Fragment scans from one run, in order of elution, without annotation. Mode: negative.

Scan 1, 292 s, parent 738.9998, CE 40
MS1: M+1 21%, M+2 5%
high [over 25%]: m/z 141.0170,201.0711,202.0788,203.0870,246.9817,410.9869
mid [5 to 25%]: m/z 59.0138,328.9835
low [up to 5%]: m/z 104.9582,188.9397

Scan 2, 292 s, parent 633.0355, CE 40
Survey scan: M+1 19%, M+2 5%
high [over 25%]: m/z 59.0138,141.0171,201.0717,202.0788,203.0870
mid [5 to 25%]: m/z 116.9732,223.0209,304.9393,305.0239,386.9421
low [up to 5%]: m/z 167.0662,222.9372,529.3223,606.8613

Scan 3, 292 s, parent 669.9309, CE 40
high [over 25%]: m/z 201.0717,202.0788,203.0870
mid [5 to 25%]: m/z 609.9092
low [up to 5%]: m/z 59.0142,78.9592,231.1270,309.7399,357.3513

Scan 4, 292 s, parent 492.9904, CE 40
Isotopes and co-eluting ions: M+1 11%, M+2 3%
high [over 25%]: m/z 59.0139,201.0712,202.0788,203.0872,246.9812,328.9853
mid [5 to 25%]: m/z 141.0164
low [up to 5%]: m/z 257.8131

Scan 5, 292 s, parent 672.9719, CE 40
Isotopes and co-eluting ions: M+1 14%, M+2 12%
high [over 25%]: m/z 201.0713,202.0788,203.0868,246.9815
mid [5 to 25%]: m/z 59.0138,141.0170,328.9843,410.9904
low [up to 5%]: m/z 92.8899,179.7965,202.0548,606.8837

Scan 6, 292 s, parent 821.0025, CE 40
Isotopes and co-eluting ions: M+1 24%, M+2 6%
high [over 25%]: m/z 201.0717,202.0788,203.0869,246.9809
mid [5 to 25%]: m/z 59.0141,141.0172,328.9855,410.9880
low [up to 5%]: m/z 61.9885,165.8407,279.1968,492.9943,533.5947

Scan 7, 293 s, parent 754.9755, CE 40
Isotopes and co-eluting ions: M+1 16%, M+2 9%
high [over 25%]: m/z 201.0713,202.0788,203.0869
mid [5 to 25%]: m/z 59.0139,141.0168,246.9821,328.9865,410.9881
low [up to 5%]: m/z 246.8974,546.3793,547.5328

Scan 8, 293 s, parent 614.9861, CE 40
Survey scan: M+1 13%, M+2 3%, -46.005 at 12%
high [over 25%]: m/z 201.0717,202.0788,203.0867
mid [5 to 25%]: m/z 59.0140,141.0175,204.9708,246.9824,286.9765,328.9859
low [up to 5%]: m/z 153.9443,188.9400,202.1028,368.9796

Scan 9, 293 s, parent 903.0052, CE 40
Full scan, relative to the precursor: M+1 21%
high [over 25%]: m/z 201.0707,202.0788,203.0872
mid [5 to 25%]: m/z 59.0141,61.9884,141.0175,246.9821,328.9858
low [up to 5%]: m/z 115.0789,203.0526,351.8790,410.9909,468.1397,744.3335

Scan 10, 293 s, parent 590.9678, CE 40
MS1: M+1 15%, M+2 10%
high [over 25%]: m/z 59.0138,201.0717,202.0788,203.0871
mid [5 to 25%]: m/z 141.0169,246.9803,328.9831
low [up to 5%]: m/z 58.0769,116.9731,410.9896,528.7122

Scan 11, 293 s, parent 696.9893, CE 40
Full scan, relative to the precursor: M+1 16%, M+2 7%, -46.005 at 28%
high [over 25%]: m/z 201.0714,202.0788,203.0868
mid [5 to 25%]: m/z 59.0140,141.0172,188.9395,246.9814,270.9431,328.9832,434.9482
low [up to 5%]: m/z 202.9768,410.9886,450.9835,483.3350

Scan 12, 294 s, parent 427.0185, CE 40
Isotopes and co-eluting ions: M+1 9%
high [over 25%]: m/z 59.0138,141.0170,201.0708,202.0788,203.0868
mid [5 to 25%]: m/z 246.9818
low [up to 5%]: m/z 70.9321,110.9068,190.0745

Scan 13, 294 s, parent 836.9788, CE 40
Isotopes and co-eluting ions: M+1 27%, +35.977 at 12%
high [over 25%]: m/z 201.0712,202.0788,203.0870
mid [5 to 25%]: m/z 59.0140,78.9596,141.0174,246.9823,410.9867
low [up to 5%]: m/z 61.9675,63.0943,387.9133,488.4454,492.9885

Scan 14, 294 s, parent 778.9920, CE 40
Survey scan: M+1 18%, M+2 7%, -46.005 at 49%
high [over 25%]: m/z 201.0718,202.0788,203.0869
mid [5 to 25%]: m/z 59.0141,246.9816,410.9858,434.9475
low [up to 5%]: m/z 141.0174,142.9656,188.9399,270.9432,328.9867,429.8926

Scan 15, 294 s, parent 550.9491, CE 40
high [over 25%]: m/z 59.0139,141.0171,201.0720,202.0788,203.0873
mid [5 to 25%]: m/z 116.9731,222.9375,223.0202,304.9391,305.0237,386.9426
low [up to 5%]: m/z 100.0009,202.0538

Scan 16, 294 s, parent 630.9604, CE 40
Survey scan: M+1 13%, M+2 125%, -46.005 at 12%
high [over 25%]: m/z 201.0723,202.0788,203.0868
mid [5 to 25%]: m/z 59.0139,141.0177,246.9831
low [up to 5%]: m/z 68.0775,185.1971,204.9706,276.7600,328.9876

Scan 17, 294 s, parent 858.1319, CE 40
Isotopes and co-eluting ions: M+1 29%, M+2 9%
high [over 25%]: m/z 201.0715,202.0788,203.0871
mid [5 to 25%]: m/z 78.9592
low [up to 5%]: m/z 59.0141,61.9882,110.9383,129.9259,162.0648,292.7156,318.8071,352.9742,439.4686,696.7466

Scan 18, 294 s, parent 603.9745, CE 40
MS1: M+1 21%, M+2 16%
high [over 25%]: m/z 201.0716,202.0788,203.0870
mid [5 to 25%]: m/z 543.9521
low [up to 5%]: m/z 127.9838,202.9789,278.8696,472.3629

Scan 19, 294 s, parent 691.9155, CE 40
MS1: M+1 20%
high [over 25%]: m/z 201.0713,202.0788,203.0871
low [up to 5%]: m/z 150.0428,173.8469,282.0072,364.0110,609.9128,672.4863

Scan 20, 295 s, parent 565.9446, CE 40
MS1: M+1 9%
high [over 25%]: m/z 201.0717,202.0788,203.0870
mid [5 to 25%]: m/z 78.9590,211.0010,445.9831,547.9303,565.9402
low [up to 5%]: m/z 58.9054,150.0423,231.9964

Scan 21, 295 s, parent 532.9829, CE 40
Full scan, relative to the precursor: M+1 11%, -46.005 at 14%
high [over 25%]: m/z 201.0711,202.0788,203.0866
mid [5 to 25%]: m/z 59.0140,246.9816
low [up to 5%]: m/z 51.9645,68.9305,76.8880,103.1003,141.0169,204.9712,328.9872,368.9740

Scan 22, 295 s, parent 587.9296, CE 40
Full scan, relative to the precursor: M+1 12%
high [over 25%]: m/z 201.0718,202.0788,203.0867
mid [5 to 25%]: m/z 78.9592,202.0559,587.9295
low [up to 5%]: m/z 150.0417,187.8918,366.0234

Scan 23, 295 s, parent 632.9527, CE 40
high [over 25%]: m/z 59.0138,141.0171,201.0714,202.0788,203.0870
mid [5 to 25%]: m/z 116.9730,222.9363,223.0199,304.9410,305.0233,386.9441
low [up to 5%]: m/z 199.0323,246.9846,606.9127

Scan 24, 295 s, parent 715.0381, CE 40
high [over 25%]: m/z 201.0716,202.0788,203.0869
mid [5 to 25%]: m/z 59.0141,141.0173,222.9386,304.9402,386.9417
low [up to 5%]: m/z 202.0538,202.9781,246.9817,305.0244,387.0311,537.6733

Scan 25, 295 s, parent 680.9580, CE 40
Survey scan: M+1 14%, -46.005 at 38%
high [over 25%]: m/z 201.0721,202.0788,203.0872
mid [5 to 25%]: m/z 188.9405,270.9446,434.9487
low [up to 5%]: m/z 115.9036,160.8519,352.0648,352.1353,551.1361,606.9359,623.8017

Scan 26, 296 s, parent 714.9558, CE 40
high [over 25%]: m/z 201.0710,202.0788,203.0871
mid [5 to 25%]: m/z 59.0140,116.9730,141.0175,304.9440
low [up to 5%]: m/z 202.0554,222.9371,223.0180,284.7112,386.9431

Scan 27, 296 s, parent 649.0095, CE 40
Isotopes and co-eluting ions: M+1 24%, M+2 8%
high [over 25%]: m/z 201.0714,202.0788,203.0866
mid [5 to 25%]: m/z 59.0138,141.0171
low [up to 5%]: m/z 222.9364,304.9392,588.9222

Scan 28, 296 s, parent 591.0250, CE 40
high [over 25%]: m/z 59.0140,141.0174,201.0713,202.0788,203.0871
mid [5 to 25%]: m/z 246.9809,328.9853
low [up to 5%]: m/z 202.0568,222.9373,304.9409,334.8483,545.9120

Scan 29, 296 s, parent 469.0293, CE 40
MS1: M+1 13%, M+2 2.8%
high [over 25%]: m/z 59.0139,141.0173,201.0715,202.0788,203.0872
mid [5 to 25%]: m/z 116.9724,223.0214
low [up to 5%]: m/z 82.0534,135.1136,304.9410

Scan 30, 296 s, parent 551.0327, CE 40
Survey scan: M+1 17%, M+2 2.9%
high [over 25%]: m/z 59.0138,141.0170,201.0716,202.0788,203.0872
mid [5 to 25%]: m/z 116.9731,222.9371,223.0209,304.9407,305.0253
low [up to 5%]: m/z 57.0067,161.8575,202.1030,202.9800

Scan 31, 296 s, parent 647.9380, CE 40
high [over 25%]: m/z 201.0713,202.0788,203.0868
mid [5 to 25%]: m/z 587.9166
low [up to 5%]: m/z 66.0819

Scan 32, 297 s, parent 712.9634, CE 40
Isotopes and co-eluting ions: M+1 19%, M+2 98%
high [over 25%]: m/z 201.0719,202.0788,203.0870
mid [5 to 25%]: m/z 59.0141,141.0167,204.9710,246.9812
low [up to 5%]: m/z 203.0511,297.8141,368.9850,410.9848,415.9171,450.9843,668.3973

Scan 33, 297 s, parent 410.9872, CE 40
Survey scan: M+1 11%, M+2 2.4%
high [over 25%]: m/z 59.0139,141.0171,201.0716,202.0788,203.0870,246.9814
mid [5 to 25%]: m/z 328.9860
low [up to 5%]: m/z 57.9052,78.9596,134.9341,220.1555

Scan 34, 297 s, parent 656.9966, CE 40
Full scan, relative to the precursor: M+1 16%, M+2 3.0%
high [over 25%]: m/z 59.0139,141.0168,201.0712,202.0788,203.0870,246.9814,328.9847
mid [5 to 25%]: m/z 410.9862
low [up to 5%]: m/z 73.8914,107.9675,435.2902

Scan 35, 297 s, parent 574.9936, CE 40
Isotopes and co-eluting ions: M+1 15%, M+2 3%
high [over 25%]: m/z 59.0139,141.0171,201.0712,202.0788,203.0869,246.9813,328.9846
mid [5 to 25%]: m/z 410.9881
low [up to 5%]: m/z 109.0994,164.9779,182.9893

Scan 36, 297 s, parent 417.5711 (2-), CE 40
high [over 25%]: m/z 201.0717,202.0788,203.0873
mid [5 to 25%]: m/z 78.9590,134.0475
low [up to 5%]: m/z 61.4493,62.1120,95.9279,139.7732,544.7811

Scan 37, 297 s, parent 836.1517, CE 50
high [over 25%]: m/z 201.0715,202.0788,203.0872
mid [5 to 25%]: m/z 59.0141
low [up to 5%]: m/z 78.9595,141.0170,201.0286,246.9830,327.7646

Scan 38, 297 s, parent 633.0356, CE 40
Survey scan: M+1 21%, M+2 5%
high [over 25%]: m/z 59.0138,141.0168,201.0716,202.0788,203.0870
mid [5 to 25%]: m/z 116.9727,222.9368,223.0209,304.9408,305.0236,386.9418
low [up to 5%]: m/z 203.0518

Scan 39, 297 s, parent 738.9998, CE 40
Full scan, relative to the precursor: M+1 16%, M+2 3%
high [over 25%]: m/z 201.0715,202.0788,203.0869,246.9812
mid [5 to 25%]: m/z 59.0139,141.0171,328.9843,410.9910
low [up to 5%]: m/z 238.2735,605.2021

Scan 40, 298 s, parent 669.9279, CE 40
high [over 25%]: m/z 201.0718,202.0788,203.0865
mid [5 to 25%]: m/z 609.9068
low [up to 5%]: m/z 78.9598,187.2020,269.7374,434.8331,656.5928

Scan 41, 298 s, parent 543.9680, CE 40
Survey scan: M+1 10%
high [over 25%]: m/z 158.9255,201.0716,202.0788,203.0874
mid [5 to 25%]: m/z 78.9591,150.0420,278.8722,445.9885,525.9449,543.9618
low [up to 5%]: m/z 69.9228,294.9415,331.9466,444.2152

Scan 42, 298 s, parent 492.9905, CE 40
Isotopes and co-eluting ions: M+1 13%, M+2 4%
high [over 25%]: m/z 59.0140,141.0170,201.0716,202.0788,203.0872,246.9822,328.9850
low [up to 5%]: m/z 68.9283,113.9303,118.8623,127.0275,142.9732,202.9786

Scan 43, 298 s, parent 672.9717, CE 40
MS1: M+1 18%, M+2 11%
high [over 25%]: m/z 201.0715,202.0788,203.0872
mid [5 to 25%]: m/z 59.0140,141.0171,246.9816,328.9854,410.9859
low [up to 5%]: m/z 222.9377

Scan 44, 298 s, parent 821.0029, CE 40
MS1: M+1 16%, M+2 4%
high [over 25%]: m/z 201.0716,202.0788,203.0870
mid [5 to 25%]: m/z 59.0141,141.0174,246.9811,328.9861,410.9874
low [up to 5%]: m/z 191.9637,598.4493,679.9805

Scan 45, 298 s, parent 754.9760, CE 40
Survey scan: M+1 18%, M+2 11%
high [over 25%]: m/z 201.0712,202.0788,203.0870
mid [5 to 25%]: m/z 59.0140,141.0172,246.9820,328.9855,410.9880
low [up to 5%]: m/z 153.1460

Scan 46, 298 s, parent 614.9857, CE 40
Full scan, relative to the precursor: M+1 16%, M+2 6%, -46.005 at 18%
high [over 25%]: m/z 201.0716,202.0788,203.0868
mid [5 to 25%]: m/z 59.0138,141.0174,188.9399,204.9712,246.9816,328.9855,368.9752
low [up to 5%]: m/z 72.9739,270.9406,319.0597,410.9870

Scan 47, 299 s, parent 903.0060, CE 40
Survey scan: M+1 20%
high [over 25%]: m/z 201.0718,202.0788,203.0872
mid [5 to 25%]: m/z 61.9885,141.0176,246.9821,410.9903
low [up to 5%]: m/z 59.0138,194.8765,328.9832,389.1741,434.3557

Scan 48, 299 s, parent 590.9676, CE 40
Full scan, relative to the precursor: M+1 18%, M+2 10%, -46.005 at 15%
high [over 25%]: m/z 59.0138,141.0172,201.0718,202.0788,203.0872
mid [5 to 25%]: m/z 246.9817,328.9849
low [up to 5%]: m/z 200.0494,202.9770,256.2088,526.1920

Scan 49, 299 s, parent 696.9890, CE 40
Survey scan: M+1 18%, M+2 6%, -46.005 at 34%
high [over 25%]: m/z 201.0717,202.0788,203.0870
mid [5 to 25%]: m/z 59.0141,141.0173,188.9400,246.9807,270.9403,328.9859,410.9886
low [up to 5%]: m/z 204.9712

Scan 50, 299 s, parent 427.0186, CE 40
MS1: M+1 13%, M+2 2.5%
high [over 25%]: m/z 59.0139,141.0170,201.0706,202.0788,203.0866
mid [5 to 25%]: m/z 202.0560,246.9819
low [up to 5%]: m/z 245.7255,414.1960

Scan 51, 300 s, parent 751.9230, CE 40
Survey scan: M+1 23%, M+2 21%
high [over 25%]: m/z 201.0714,202.0788,203.0867
low [up to 5%]: m/z 59.0141,62.9951,255.1171,463.7879,735.4889

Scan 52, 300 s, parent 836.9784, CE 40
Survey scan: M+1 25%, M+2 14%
high [over 25%]: m/z 201.0705,202.0788,203.0862
mid [5 to 25%]: m/z 59.0138,141.0167,246.9812,410.9889
low [up to 5%]: m/z 125.0984,714.2231

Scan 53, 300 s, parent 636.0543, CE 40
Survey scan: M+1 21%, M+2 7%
high [over 25%]: m/z 201.0714,202.0788,203.0868
mid [5 to 25%]: m/z 124.0076,187.9996,218.0113
low [up to 5%]: m/z 61.9886,64.0625,143.9916,159.9692,221.1440,270.0059,306.9872,352.0062

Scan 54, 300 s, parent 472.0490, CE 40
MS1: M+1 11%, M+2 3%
high [over 25%]: m/z 201.0711,202.0788,203.0872
mid [5 to 25%]: m/z 61.9886,124.0077,188.0004,218.0105
low [up to 5%]: m/z 77.0201,143.9911,159.9676,185.2403,221.9874,348.8308,459.9815

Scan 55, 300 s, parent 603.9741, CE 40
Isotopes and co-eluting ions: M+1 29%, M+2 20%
high [over 25%]: m/z 201.0719,202.0788,203.0871
mid [5 to 25%]: m/z 78.9593,278.8745,543.9532
low [up to 5%]: m/z 54.0357,164.0107

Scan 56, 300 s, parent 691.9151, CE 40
high [over 25%]: m/z 201.0718,202.0788,203.0869
mid [5 to 25%]: m/z 78.9592
low [up to 5%]: m/z 99.0460,116.9745,151.0050,217.0901,279.8536,582.0911,606.8875

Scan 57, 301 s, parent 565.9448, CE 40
high [over 25%]: m/z 201.0723,202.0788,203.0871
mid [5 to 25%]: m/z 78.9591,211.0020,331.9437,445.9858,547.9275,565.9394
low [up to 5%]: m/z 150.0429,169.9169,203.0513,300.8546,463.9957

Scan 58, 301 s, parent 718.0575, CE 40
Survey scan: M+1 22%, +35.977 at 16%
high [over 25%]: m/z 201.0715,202.0788,203.0871
mid [5 to 25%]: m/z 187.9999
low [up to 5%]: m/z 61.9885,202.9778,326.2100

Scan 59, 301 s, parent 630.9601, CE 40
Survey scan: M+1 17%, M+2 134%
high [over 25%]: m/z 201.0717,202.0788,203.0874
mid [5 to 25%]: m/z 59.0140
low [up to 5%]: m/z 85.8687,201.0254,202.0264,204.9711,210.0204,246.9818,249.8537,375.9157

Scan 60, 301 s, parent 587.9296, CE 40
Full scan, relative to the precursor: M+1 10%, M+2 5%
high [over 25%]: m/z 201.0710,202.0788,203.0869
mid [5 to 25%]: m/z 78.9593,587.9294
low [up to 5%]: m/z 63.9194,89.9271,366.0216,511.9550

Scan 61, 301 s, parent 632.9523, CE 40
high [over 25%]: m/z 59.0140,141.0173,201.0715,202.0788,203.0870
mid [5 to 25%]: m/z 116.9725,222.9369,223.0205,304.9408,305.0245,386.9430
low [up to 5%]: m/z 127.0737,229.7645,340.2605

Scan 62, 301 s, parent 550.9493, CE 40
high [over 25%]: m/z 59.0138,141.0169,201.0710,202.0788,203.0868
mid [5 to 25%]: m/z 116.9724,202.0556,202.1027,223.0202,304.9414,386.9440
low [up to 5%]: m/z 305.0250,389.6983

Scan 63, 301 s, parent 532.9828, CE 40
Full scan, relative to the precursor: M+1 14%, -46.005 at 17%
high [over 25%]: m/z 201.0713,202.0788,203.0872
mid [5 to 25%]: m/z 59.0141,204.9708,246.9822,328.9857
low [up to 5%]: m/z 70.9353,72.8751,93.8613,141.0173,201.0250,286.9752

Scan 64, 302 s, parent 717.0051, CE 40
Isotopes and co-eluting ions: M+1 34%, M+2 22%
high [over 25%]: m/z 201.0712,202.0788,203.0870
mid [5 to 25%]: m/z 117.0046,199.0079,306.9911
low [up to 5%]: m/z 61.9887,176.0368,433.7585

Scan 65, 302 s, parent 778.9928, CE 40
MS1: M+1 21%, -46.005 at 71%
high [over 25%]: m/z 201.0714,202.0788,203.0873
mid [5 to 25%]: m/z 246.9814,270.9431
low [up to 5%]: m/z 59.0140,141.0179,188.9395,202.9782,210.2307,243.9312,352.9474,410.9895,622.2480

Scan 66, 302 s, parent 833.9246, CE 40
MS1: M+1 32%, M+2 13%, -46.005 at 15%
high [over 25%]: m/z 201.0714,202.0788,203.0872
low [up to 5%]: m/z 61.9886,166.8705,202.9774,243.8127,413.7693,488.7097

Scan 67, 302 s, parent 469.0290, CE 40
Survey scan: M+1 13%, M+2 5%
high [over 25%]: m/z 59.0138,141.0170,201.0712,202.0788,203.0870
mid [5 to 25%]: m/z 223.0210
low [up to 5%]: m/z 116.9732,160.9366,222.9372,304.9401

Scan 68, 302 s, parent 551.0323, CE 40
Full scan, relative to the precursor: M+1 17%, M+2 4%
high [over 25%]: m/z 59.0138,141.0172,201.0714,202.0788,203.0867
mid [5 to 25%]: m/z 116.9729,223.0209,304.9398,305.0246
low [up to 5%]: m/z 100.1241,129.0152,222.9373,386.9429,511.5523

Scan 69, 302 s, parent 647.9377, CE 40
high [over 25%]: m/z 201.0713,202.0788,203.0870
mid [5 to 25%]: m/z 587.9205
low [up to 5%]: m/z 64.0350,165.8456,353.9250

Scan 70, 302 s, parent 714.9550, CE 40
high [over 25%]: m/z 201.0717,202.0788,203.0871
mid [5 to 25%]: m/z 59.0139,141.0171,304.9404
low [up to 5%]: m/z 116.9730,222.9377,270.7620,282.2062,282.2454,305.0239,582.7885

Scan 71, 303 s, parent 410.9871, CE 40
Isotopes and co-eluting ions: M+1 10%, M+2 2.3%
high [over 25%]: m/z 59.0139,141.0171,201.0710,202.0788,203.0868,246.9812
mid [5 to 25%]: m/z 328.9834
low [up to 5%]: m/z 53.0067,67.9680,75.0308,78.9590,182.9881,248.9127,253.8120

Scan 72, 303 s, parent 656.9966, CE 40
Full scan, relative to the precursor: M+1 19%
high [over 25%]: m/z 59.0139,141.0170,201.0717,202.0788,203.0865,246.9811,328.9844
mid [5 to 25%]: m/z 410.9866
low [up to 5%]: m/z 69.9175,202.0569,202.9789,488.5016

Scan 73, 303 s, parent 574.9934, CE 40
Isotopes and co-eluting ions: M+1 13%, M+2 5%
high [over 25%]: m/z 59.0139,141.0168,201.0713,202.0788,203.0868,246.9814,328.9846
mid [5 to 25%]: m/z 202.1030
low [up to 5%]: m/z 136.1673,410.9874

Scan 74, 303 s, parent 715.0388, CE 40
high [over 25%]: m/z 201.0715,202.0788,203.0872
mid [5 to 25%]: m/z 59.0141,141.0173,222.9377,304.9402
low [up to 5%]: m/z 116.9729,166.1281,203.0517,290.2823,305.0233,331.9329,386.9418

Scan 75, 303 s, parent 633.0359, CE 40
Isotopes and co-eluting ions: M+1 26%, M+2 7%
high [over 25%]: m/z 59.0138,141.0170,201.0710,202.0788,203.0870
mid [5 to 25%]: m/z 116.9730,222.9378,223.0197,304.9412,305.0235,386.9448
low [up to 5%]: m/z 138.0395,164.0621,606.9058

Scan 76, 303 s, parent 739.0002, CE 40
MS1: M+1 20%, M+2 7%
high [over 25%]: m/z 201.0716,202.0788,203.0869,246.9809
mid [5 to 25%]: m/z 59.0140,141.0167,328.9851,410.9861
low [up to 5%]: m/z 346.1811,375.2309,408.4284,492.9933,546.7970

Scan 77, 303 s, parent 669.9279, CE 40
high [over 25%]: m/z 201.0718,202.0788,203.0872
mid [5 to 25%]: m/z 609.9045
low [up to 5%]: m/z 53.9912,78.9592,150.0423,300.2830,357.3166

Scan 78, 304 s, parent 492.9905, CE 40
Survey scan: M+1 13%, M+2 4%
high [over 25%]: m/z 201.0718,202.0788,203.0868
mid [5 to 25%]: m/z 59.0139,141.0173,246.9807,328.9832
low [up to 5%]: m/z 461.5587,475.1460

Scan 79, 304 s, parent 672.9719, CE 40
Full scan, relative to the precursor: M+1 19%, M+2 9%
high [over 25%]: m/z 201.0712,202.0788,203.0868
mid [5 to 25%]: m/z 59.0140,141.0174,246.9813,328.9852,410.9893
low [up to 5%]: m/z 202.0568,202.1029,217.9477,290.0903,335.3539,521.9957

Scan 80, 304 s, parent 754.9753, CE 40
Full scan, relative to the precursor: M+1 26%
high [over 25%]: m/z 201.0715,202.0788,203.0871
mid [5 to 25%]: m/z 59.0140,141.0174,246.9820,328.9843,410.9880
low [up to 5%]: m/z 276.8984,300.3389,395.4593,547.3166,606.8715

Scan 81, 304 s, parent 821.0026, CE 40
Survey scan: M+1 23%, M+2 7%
high [over 25%]: m/z 201.0714,202.0788,203.0868
mid [5 to 25%]: m/z 59.0141,141.0170,246.9823,328.9858,410.9876
low [up to 5%]: m/z 448.6678,641.1970

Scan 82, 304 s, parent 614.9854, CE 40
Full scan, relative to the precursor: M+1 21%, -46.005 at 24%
high [over 25%]: m/z 201.0719,202.0788,203.0870
mid [5 to 25%]: m/z 59.0141,141.0174,204.9706,246.9838,328.9868
low [up to 5%]: m/z 160.1455,188.9398,286.9735,352.9458,368.9809,410.9890

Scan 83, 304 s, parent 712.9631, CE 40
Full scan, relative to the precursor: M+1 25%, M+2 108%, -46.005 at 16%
high [over 25%]: m/z 201.0711,202.0788,203.0869
mid [5 to 25%]: m/z 59.0139
low [up to 5%]: m/z 109.0608,120.9193,150.0609,246.9790,247.8231,328.9861,410.9851,414.1265

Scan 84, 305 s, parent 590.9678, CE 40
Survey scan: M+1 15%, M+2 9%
high [over 25%]: m/z 201.0715,202.0788,203.0871
mid [5 to 25%]: m/z 59.0139,141.0169,246.9817,328.9845
low [up to 5%]: m/z 66.9862,199.0616,304.9438

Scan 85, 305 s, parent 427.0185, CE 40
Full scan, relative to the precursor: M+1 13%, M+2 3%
high [over 25%]: m/z 59.0140,201.0719,202.0788,203.0875
mid [5 to 25%]: m/z 141.0173,246.9809
low [up to 5%]: m/z 202.0585,355.9100,359.1632

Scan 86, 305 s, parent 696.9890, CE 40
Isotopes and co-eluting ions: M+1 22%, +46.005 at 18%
high [over 25%]: m/z 201.0716,202.0788,203.0872
mid [5 to 25%]: m/z 214.0482
low [up to 5%]: m/z 66.9503,78.9590,152.9963,202.0537,246.9816,434.9495,438.4705,465.5222,531.5886

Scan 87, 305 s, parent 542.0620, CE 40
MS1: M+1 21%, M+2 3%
high [over 25%]: m/z 201.0718,202.0788,203.0869,214.0487
mid [5 to 25%]: m/z 59.0140,78.9592,140.0118,152.9965,174.9773,296.0502,338.9839
low [up to 5%]: m/z 60.8974,141.0173,162.9650

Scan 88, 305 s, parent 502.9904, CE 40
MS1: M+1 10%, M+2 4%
high [over 25%]: m/z 174.9783,201.0719,202.0788,203.0874
mid [5 to 25%]: m/z 78.9592,200.9547,256.9810,282.9593,338.9859
low [up to 5%]: m/z 59.0141,81.9796,96.0778,181.0294,203.0514

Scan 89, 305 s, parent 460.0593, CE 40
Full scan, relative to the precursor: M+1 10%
high [over 25%]: m/z 78.9591,140.0119,201.0718,202.0788,203.0872,214.0486
mid [5 to 25%]: m/z 152.9963,296.0460
low [up to 5%]: m/z 105.8714,162.9655,174.9784,202.0535

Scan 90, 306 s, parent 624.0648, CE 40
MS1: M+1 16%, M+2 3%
high [over 25%]: m/z 201.0713,202.0788,203.0871,214.0497
mid [5 to 25%]: m/z 78.9595,140.0124,174.9788,296.0525,338.9846
low [up to 5%]: m/z 201.0262,220.2656

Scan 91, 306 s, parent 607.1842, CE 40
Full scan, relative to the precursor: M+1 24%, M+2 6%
high [over 25%]: m/z 61.9884,202.0788,203.0866
mid [5 to 25%]: m/z 201.0717

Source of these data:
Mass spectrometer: Thermo Orbitrap Exploris 120
Preparation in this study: Cells extracted with cold 80% methanol, sonicated, dried and reconstituted. HILIC (Z-HILIC) LC with Orbitrap Exploris 120, negative ESI, full scan m/z 70-1050 at 120000 resolution, data-dependent MS2.
Sample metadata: run type: pooled QC; material: Tumor cells; chromatography: HILIC; Atlantis Premier BEH Z-HILIC Column (2.1 × 100 mm, 1.7 μm)
Title: Metabolic Flux Analysis of Glycolysis and the Pentose Phosphate Pathway Using U-¹³C-Glucose Stable Isotope Tracing in Wild-type and sgTIGAR HT-29 Cl.16E Cells
Repository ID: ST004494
